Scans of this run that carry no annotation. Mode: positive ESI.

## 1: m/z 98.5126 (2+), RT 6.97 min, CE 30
(56.9656, 52), (72.9378, 21), (74.9983, 16), (77.9994, 13), (81.0706, 38), (86.5062, 19), (87.0047, 100), (112.9671, 25), (113.9640, 93), (131.9744, 20)

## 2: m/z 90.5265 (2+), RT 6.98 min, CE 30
(56.9657, 100), (58.5055, 9), (67.5106, 15), (70.0134, 4), (72.0816, 10), (73.0486, 12), (79.0187, 12), (164.9388, 4)

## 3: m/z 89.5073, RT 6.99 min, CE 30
(72.0452, 100), (72.0816, 4), (73.0485, 4)

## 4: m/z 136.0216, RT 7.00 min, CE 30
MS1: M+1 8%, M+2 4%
(109.0113, 2), (136.0218, 100)

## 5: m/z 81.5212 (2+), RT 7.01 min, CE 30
(53.0032, 8), (56.9657, 100), (63.0074, 14), (65.9944, 88), (67.5107, 9), (71.0298, 16), (78.5952, 9), (79.0549, 60), (105.4803, 9), (142.5767, 8)

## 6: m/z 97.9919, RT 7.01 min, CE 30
(56.9657, 78), (65.9932, 5), (71.9412, 17), (72.9381, 27), (74.9983, 28), (77.9995, 21), (86.0067, 3), (87.0047, 100)

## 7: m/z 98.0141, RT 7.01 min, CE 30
(56.9657, 76), (71.9410, 14), (72.9379, 23), (74.9983, 21), (77.9994, 23), (81.0706, 4), (87.0047, 100), (96.0099, 7)

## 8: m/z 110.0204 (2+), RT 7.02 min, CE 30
(72.9379, 6), (77.5010, 6), (77.9995, 21), (86.5063, 21), (87.0047, 100), (87.5061, 5), (96.0099, 5), (112.9672, 19), (113.9641, 71), (131.9745, 16)

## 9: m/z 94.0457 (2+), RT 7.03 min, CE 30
(59.5220, 8), (62.0247, 14), (71.0299, 100), (71.5304, 14), (72.0287, 4), (80.0351, 9), (82.0146, 5), (82.5378, 5), (100.0249, 4)

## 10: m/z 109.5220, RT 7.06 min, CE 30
(71.9410, 4), (72.9379, 5), (74.9983, 8), (77.9995, 25), (86.0071, 5), (87.0047, 100), (96.0098, 4)

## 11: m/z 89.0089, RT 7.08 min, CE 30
(72.0452, 100)

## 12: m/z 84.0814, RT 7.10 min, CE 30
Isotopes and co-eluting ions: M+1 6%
(60.9117, 67), (71.9526, 100), (72.0287, 68), (84.0819, 72)

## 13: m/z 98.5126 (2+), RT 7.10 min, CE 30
(56.9657, 61), (72.9379, 24), (74.9984, 15), (79.0550, 15), (81.0706, 49), (86.5063, 22), (87.0047, 91), (112.9670, 31), (113.9640, 100), (131.9741, 20)

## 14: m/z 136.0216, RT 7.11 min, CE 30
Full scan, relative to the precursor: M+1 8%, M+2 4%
(109.0113, 2), (136.0217, 100)

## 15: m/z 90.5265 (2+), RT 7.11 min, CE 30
(56.9657, 100), (58.5053, 3), (67.5107, 12), (70.0132, 4), (72.0815, 16), (73.0485, 13), (76.5156, 4), (79.0186, 10)

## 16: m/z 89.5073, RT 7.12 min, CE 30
(72.0452, 100), (72.0815, 4), (73.0485, 5)

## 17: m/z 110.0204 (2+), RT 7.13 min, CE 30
(72.9379, 5), (74.9983, 6), (77.5011, 5), (77.9995, 20), (86.5063, 22), (87.0047, 100), (87.5062, 5), (112.9672, 18), (113.9641, 71), (131.9744, 15)

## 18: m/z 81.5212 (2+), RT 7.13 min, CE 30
(53.1592, 6), (56.9657, 100), (63.0073, 12), (65.9943, 74), (67.5106, 10), (71.0299, 10), (79.0550, 66)

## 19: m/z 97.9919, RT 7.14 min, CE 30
(56.9656, 90), (57.0458, 3), (71.9410, 11), (72.9379, 26), (74.9984, 17), (77.9995, 21), (87.0046, 100)

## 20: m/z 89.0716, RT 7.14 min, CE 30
(72.0452, 100), (89.0716, 7)

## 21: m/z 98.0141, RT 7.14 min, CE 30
(56.9657, 75), (71.9411, 13), (72.9379, 22), (74.9984, 20), (77.9994, 19), (87.0047, 100)

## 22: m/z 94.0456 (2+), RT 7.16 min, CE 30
(59.5220, 8), (62.0247, 12), (71.0299, 100), (71.5304, 13), (72.0286, 5), (80.0351, 10), (82.0146, 6), (82.5378, 5), (100.0249, 5)

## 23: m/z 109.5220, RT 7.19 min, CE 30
(71.9410, 4), (72.9379, 5), (74.9984, 7), (77.9994, 26), (86.0072, 4), (87.0047, 100)

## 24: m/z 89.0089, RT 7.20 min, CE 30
(72.0452, 100)

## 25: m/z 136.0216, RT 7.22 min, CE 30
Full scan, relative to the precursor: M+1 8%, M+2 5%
(109.0113, 2), (136.0217, 100)

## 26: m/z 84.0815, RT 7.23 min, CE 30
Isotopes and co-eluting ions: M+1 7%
(53.1596, 58), (58.5044, 62), (59.5588, 58), (71.9527, 100), (84.0811, 91)

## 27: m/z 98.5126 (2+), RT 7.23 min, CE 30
(56.9657, 70), (72.9379, 20), (77.9995, 20), (79.0550, 18), (81.0706, 48), (86.5064, 17), (87.0047, 80), (112.9672, 24), (113.9641, 100), (131.9744, 18)

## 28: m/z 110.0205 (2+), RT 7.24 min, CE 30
(74.9984, 6), (77.5010, 7), (77.9995, 21), (86.5062, 25), (87.0047, 100), (87.5063, 6), (96.0099, 5), (112.9672, 23), (113.9641, 73), (131.9744, 15)

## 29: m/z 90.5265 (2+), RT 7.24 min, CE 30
(56.9657, 100), (58.5054, 5), (67.5107, 14), (70.0134, 5), (72.0815, 10), (73.0482, 7), (76.5158, 5), (79.0186, 12)

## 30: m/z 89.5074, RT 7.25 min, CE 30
(72.0452, 100), (72.0815, 5)

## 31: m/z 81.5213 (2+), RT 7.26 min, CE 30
(56.9657, 97), (63.0074, 22), (65.9943, 100), (71.0299, 22), (79.0549, 76), (121.9932, 10), (140.5862, 9), (140.5965, 10), (147.9728, 10), (152.8476, 11)

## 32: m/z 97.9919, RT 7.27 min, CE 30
(56.9657, 100), (57.0455, 4), (71.9411, 14), (72.9379, 29), (74.9984, 28), (77.9995, 21), (87.0047, 94), (96.0098, 7)

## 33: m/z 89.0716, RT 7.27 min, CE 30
(72.0452, 100), (89.0716, 7)

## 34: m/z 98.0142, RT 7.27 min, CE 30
(56.9430, 3), (56.9657, 81), (71.9410, 13), (72.9379, 20), (74.9984, 25), (77.9995, 16), (81.0707, 4), (84.0038, 3), (86.0071, 3), (87.0048, 100)

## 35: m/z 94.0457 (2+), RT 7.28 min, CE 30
(59.5220, 8), (62.0246, 13), (71.0299, 100), (71.5304, 12), (72.0286, 4), (80.0351, 9), (82.0145, 5), (82.5377, 5), (100.0249, 4)

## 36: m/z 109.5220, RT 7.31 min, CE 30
(71.9411, 5), (72.9380, 4), (74.9984, 9), (77.9995, 25), (86.0072, 4), (87.0047, 100), (96.0099, 3)

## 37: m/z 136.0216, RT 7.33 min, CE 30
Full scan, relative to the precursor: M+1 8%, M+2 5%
(109.0111, 2), (136.0217, 100)

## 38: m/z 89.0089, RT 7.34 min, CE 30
(72.0452, 100)

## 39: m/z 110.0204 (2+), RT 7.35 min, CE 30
(72.9379, 6), (74.9984, 7), (77.5010, 11), (77.9995, 24), (86.5063, 30), (87.0047, 100), (87.5066, 5), (112.9672, 23), (113.9641, 76), (131.9744, 17)

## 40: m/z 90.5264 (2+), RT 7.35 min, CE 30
(56.9657, 100), (65.0396, 3), (67.5107, 13), (72.0816, 17), (73.0486, 14), (76.5157, 4), (79.0186, 10), (88.0238, 4)

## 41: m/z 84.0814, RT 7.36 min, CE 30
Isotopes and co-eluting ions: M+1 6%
(72.0287, 67), (84.0814, 100)

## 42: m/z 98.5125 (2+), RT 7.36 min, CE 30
(56.9657, 74), (72.9380, 23), (74.9985, 16), (79.0550, 20), (81.0705, 56), (86.5064, 22), (87.0046, 74), (112.9672, 29), (113.9640, 100), (131.9745, 24)

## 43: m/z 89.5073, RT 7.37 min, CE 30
(72.0451, 100), (72.0815, 4), (73.0485, 4)

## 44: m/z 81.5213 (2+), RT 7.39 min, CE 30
(56.9657, 94), (57.8919, 9), (63.0073, 22), (65.9944, 100), (67.5106, 11), (71.0298, 17), (79.0550, 79), (110.4739, 9), (140.8695, 8), (149.3468, 10)

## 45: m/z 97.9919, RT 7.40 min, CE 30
(56.9657, 100), (65.9931, 6), (71.9408, 18), (72.9379, 17), (74.9984, 29), (77.9994, 17), (86.0072, 3), (87.0047, 92)

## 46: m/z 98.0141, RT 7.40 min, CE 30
(56.9431, 4), (56.9657, 100), (65.9932, 4), (71.9411, 15), (72.9379, 29), (74.9983, 35), (77.9995, 18), (81.0703, 9), (87.0047, 90), (96.0098, 4)

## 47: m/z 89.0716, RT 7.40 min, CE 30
(72.0452, 100), (89.0716, 7)

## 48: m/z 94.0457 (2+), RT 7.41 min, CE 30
(59.5220, 11), (62.0246, 15), (71.0299, 100), (71.5303, 14), (72.0285, 4), (80.0351, 9), (82.0145, 6), (82.5379, 4), (100.0247, 4)

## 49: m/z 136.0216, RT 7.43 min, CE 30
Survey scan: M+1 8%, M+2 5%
(109.0110, 2), (136.0218, 100)

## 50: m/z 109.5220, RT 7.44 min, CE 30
(65.9931, 4), (71.9411, 4), (72.9380, 5), (74.9984, 10), (77.9995, 24), (86.0072, 4), (87.0047, 100), (96.0099, 4)

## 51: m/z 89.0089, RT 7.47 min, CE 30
(72.0452, 100)

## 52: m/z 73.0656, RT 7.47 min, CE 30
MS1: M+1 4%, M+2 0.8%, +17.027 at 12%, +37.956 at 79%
(72.0453, 9), (73.0656, 100)

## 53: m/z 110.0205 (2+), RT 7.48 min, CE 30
(72.9379, 6), (74.9984, 9), (77.5011, 11), (77.9995, 27), (86.5063, 31), (87.0047, 100), (87.5063, 6), (112.9672, 26), (113.9641, 74), (131.9745, 19)

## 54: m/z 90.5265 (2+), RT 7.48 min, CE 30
(56.9657, 100), (58.5054, 12), (65.0394, 3), (67.5107, 13), (70.0134, 4), (72.0815, 15), (73.0486, 17), (79.0187, 10), (164.9429, 4)

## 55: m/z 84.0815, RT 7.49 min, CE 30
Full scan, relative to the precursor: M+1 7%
(52.6017, 85), (53.1760, 91), (53.2521, 84), (55.0555, 100), (64.0859, 98)

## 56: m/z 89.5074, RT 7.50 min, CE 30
(72.0452, 100), (72.0815, 4), (73.0485, 4)

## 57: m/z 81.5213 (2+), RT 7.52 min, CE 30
(53.0396, 8), (56.9657, 100), (61.8165, 9), (63.0073, 19), (65.9944, 88), (67.5107, 8), (79.0549, 61), (90.4929, 8), (154.1907, 9), (158.1729, 9)

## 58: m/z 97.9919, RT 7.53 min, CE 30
(56.9657, 100), (57.0455, 4), (71.9410, 13), (72.9379, 17), (74.9984, 28), (77.9995, 16), (84.0035, 6), (87.0047, 76), (96.0098, 3)

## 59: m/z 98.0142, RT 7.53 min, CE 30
(56.9657, 100), (57.0456, 3), (65.9931, 4), (71.9411, 18), (72.9378, 20), (74.9985, 31), (77.9998, 20), (81.0707, 5), (87.0048, 86), (96.0099, 3)

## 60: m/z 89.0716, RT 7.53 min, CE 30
(72.0452, 100), (89.0717, 7)

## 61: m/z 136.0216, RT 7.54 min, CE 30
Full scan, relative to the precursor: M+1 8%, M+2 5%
(109.0112, 1), (136.0217, 100)

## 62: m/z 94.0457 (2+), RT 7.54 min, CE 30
(59.5220, 7), (62.0247, 14), (71.0300, 100), (71.5304, 14), (72.0288, 4), (80.0352, 11), (82.0145, 5), (82.5379, 3), (100.0249, 5)

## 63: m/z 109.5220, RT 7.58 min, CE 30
(71.9410, 5), (72.9379, 5), (74.9984, 10), (77.9995, 23), (86.0071, 4), (87.0047, 100), (96.0097, 4)

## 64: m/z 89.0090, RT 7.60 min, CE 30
(72.0451, 100)

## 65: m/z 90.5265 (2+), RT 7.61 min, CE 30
(56.9657, 100), (58.5056, 9), (67.5107, 12), (70.0134, 3), (72.0817, 14), (73.0486, 12), (76.5160, 4), (79.0186, 4), (88.0237, 3), (164.9471, 5)

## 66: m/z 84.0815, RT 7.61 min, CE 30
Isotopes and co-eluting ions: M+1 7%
(50.5469, 81), (58.7367, 77), (78.2566, 76), (84.0815, 100)

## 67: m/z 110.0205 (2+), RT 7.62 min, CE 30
(71.9411, 5), (74.9984, 8), (77.5010, 9), (77.9995, 21), (86.5063, 35), (87.0047, 100), (87.5062, 6), (112.9672, 27), (113.9640, 65), (131.9743, 13)

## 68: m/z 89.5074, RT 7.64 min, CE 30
(72.0451, 100), (72.0815, 4), (73.0484, 4)

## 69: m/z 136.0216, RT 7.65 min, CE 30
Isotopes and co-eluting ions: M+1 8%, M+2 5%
(109.0111, 2), (136.0216, 100)

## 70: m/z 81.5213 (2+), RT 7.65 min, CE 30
(56.9657, 100), (63.0074, 16), (64.0153, 8), (65.9944, 95), (71.0300, 19), (76.0043, 12), (79.0550, 75), (93.8019, 10), (96.3568, 8), (124.0362, 10)

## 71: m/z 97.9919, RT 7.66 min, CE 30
(56.9657, 100), (57.0456, 5), (65.9932, 5), (71.9410, 15), (72.9380, 17), (74.9985, 22), (77.9995, 14), (87.0048, 63)

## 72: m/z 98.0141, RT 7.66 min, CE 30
(56.9657, 100), (57.0456, 5), (71.9411, 13), (72.9378, 19), (74.9984, 24), (77.9996, 17), (81.0707, 5), (84.0037, 5), (87.0047, 69)

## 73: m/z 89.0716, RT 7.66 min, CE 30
(72.0452, 100), (89.0717, 7)

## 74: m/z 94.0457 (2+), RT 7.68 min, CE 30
(50.5167, 3), (59.5220, 9), (62.0247, 15), (71.0299, 100), (71.5304, 13), (72.0288, 4), (80.0351, 10), (82.0145, 6), (82.5378, 5), (100.0249, 5)

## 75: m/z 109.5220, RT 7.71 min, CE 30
(65.9932, 4), (71.9411, 8), (72.9379, 5), (74.9984, 12), (77.9996, 26), (86.0073, 4), (87.0048, 100), (96.0100, 3)

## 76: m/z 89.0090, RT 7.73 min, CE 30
(72.0452, 100)

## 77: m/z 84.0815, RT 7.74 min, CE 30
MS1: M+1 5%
(53.0030, 84), (54.7020, 69), (72.0288, 66), (84.0813, 100)

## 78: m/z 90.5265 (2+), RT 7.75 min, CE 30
(56.9658, 100), (58.5054, 4), (67.5108, 16), (72.0816, 16), (73.0486, 15), (76.5156, 3), (79.0185, 6), (164.8975, 3), (164.9510, 6)

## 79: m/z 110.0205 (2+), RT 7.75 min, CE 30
(71.9409, 6), (72.9379, 5), (74.9983, 11), (77.5010, 10), (77.9994, 20), (86.5062, 44), (87.0046, 100), (112.9671, 34), (113.9640, 63), (131.9743, 19)

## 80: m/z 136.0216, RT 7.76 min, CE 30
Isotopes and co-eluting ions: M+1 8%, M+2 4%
(109.0112, 2), (136.0216, 100)

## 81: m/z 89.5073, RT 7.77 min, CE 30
(72.0452, 100), (72.0815, 5), (73.0485, 4)

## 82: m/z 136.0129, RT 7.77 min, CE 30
(109.0110, 100)

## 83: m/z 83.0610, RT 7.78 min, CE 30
(55.0551, 38), (62.0247, 10), (71.0299, 100), (72.0285, 12), (83.0611, 35)

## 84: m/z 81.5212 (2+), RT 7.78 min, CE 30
(56.9656, 84), (58.5054, 16), (63.0070, 9), (65.9943, 100), (71.0294, 11), (79.0549, 58), (83.5628, 9), (96.5066, 9), (139.5575, 10), (145.6052, 9)

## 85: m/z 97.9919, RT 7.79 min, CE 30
(56.9657, 100), (65.9930, 4), (71.9410, 15), (72.9378, 15), (74.9985, 24), (77.9994, 7), (79.0551, 3), (84.0038, 4), (87.0047, 59)

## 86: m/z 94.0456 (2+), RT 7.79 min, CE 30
(59.5220, 8), (62.0247, 12), (71.0299, 100), (71.5304, 15), (72.0287, 4), (80.0352, 13), (82.0145, 6), (82.5379, 4), (100.0249, 5)

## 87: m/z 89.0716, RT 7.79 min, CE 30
(72.0452, 100), (89.0717, 6)

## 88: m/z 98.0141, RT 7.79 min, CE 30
(56.9656, 100), (57.0456, 4), (71.9412, 13), (72.9380, 11), (74.9983, 21), (77.9994, 4), (87.0047, 52)

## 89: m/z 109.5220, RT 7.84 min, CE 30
(65.9931, 5), (71.9410, 9), (72.9378, 5), (74.9983, 15), (77.9994, 21), (86.0071, 5), (87.0046, 100), (96.0098, 4)

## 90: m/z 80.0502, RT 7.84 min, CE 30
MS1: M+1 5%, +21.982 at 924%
(53.0394, 2), (61.0114, 1), (63.9986, 7), (65.9944, 1), (80.0502, 100)

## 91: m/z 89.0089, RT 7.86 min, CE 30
(72.0452, 100)

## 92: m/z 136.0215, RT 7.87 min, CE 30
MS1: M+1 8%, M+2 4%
(109.0108, 2), (136.0217, 100)

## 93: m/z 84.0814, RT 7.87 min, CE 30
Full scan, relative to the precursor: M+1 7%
(51.0647, 56), (51.1536, 47), (52.2569, 44), (53.0032, 68), (54.7930, 52), (56.9656, 100), (68.1616, 56), (79.6407, 55), (80.7442, 66)

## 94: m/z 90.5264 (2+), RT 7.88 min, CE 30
(56.9657, 100), (58.5055, 4), (65.0395, 4), (67.5107, 14), (72.0817, 23), (73.0485, 18), (76.5159, 4), (79.0187, 5), (164.9371, 3), (164.9485, 3)

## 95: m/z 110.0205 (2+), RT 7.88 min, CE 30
(71.9410, 9), (74.9983, 16), (77.5010, 16), (77.9994, 22), (86.5062, 55), (87.0046, 100), (96.0096, 5), (112.9671, 41), (113.9640, 67), (131.9743, 19)

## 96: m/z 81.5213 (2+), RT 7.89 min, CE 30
(53.0395, 11), (56.9657, 100), (63.0073, 22), (65.9943, 89), (71.0300, 15), (74.1575, 9), (79.0550, 89), (91.1441, 10), (131.0404, 10), (137.0719, 12)

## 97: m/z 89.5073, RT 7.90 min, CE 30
(72.0452, 100), (72.0815, 3), (73.0485, 4)

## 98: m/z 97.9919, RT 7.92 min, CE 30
(56.9656, 100), (57.0455, 5), (65.9930, 3), (71.9409, 13), (72.9379, 5), (74.9983, 13), (77.9996, 12), (84.0039, 6), (87.0046, 36)

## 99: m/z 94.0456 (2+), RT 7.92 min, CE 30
(59.5220, 9), (62.0247, 14), (71.0299, 100), (71.5303, 14), (72.0287, 3), (80.0351, 10), (82.0146, 5), (82.5379, 5), (100.0251, 5)

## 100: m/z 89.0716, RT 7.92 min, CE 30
(72.0452, 100), (89.0716, 8)

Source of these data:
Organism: Homo sapiens
Instrument: Thermo Q Exactive Orbitrap
Sample: material: cultured cells; time: 24 h; strain: T24 bladder cancer cell line; method: positive mode, reversed phase; chromatography: Reversed phase; Acquity UPLC HSS T3 (150 x 2.1mm,1.8um); sample source: T24 cells
Study: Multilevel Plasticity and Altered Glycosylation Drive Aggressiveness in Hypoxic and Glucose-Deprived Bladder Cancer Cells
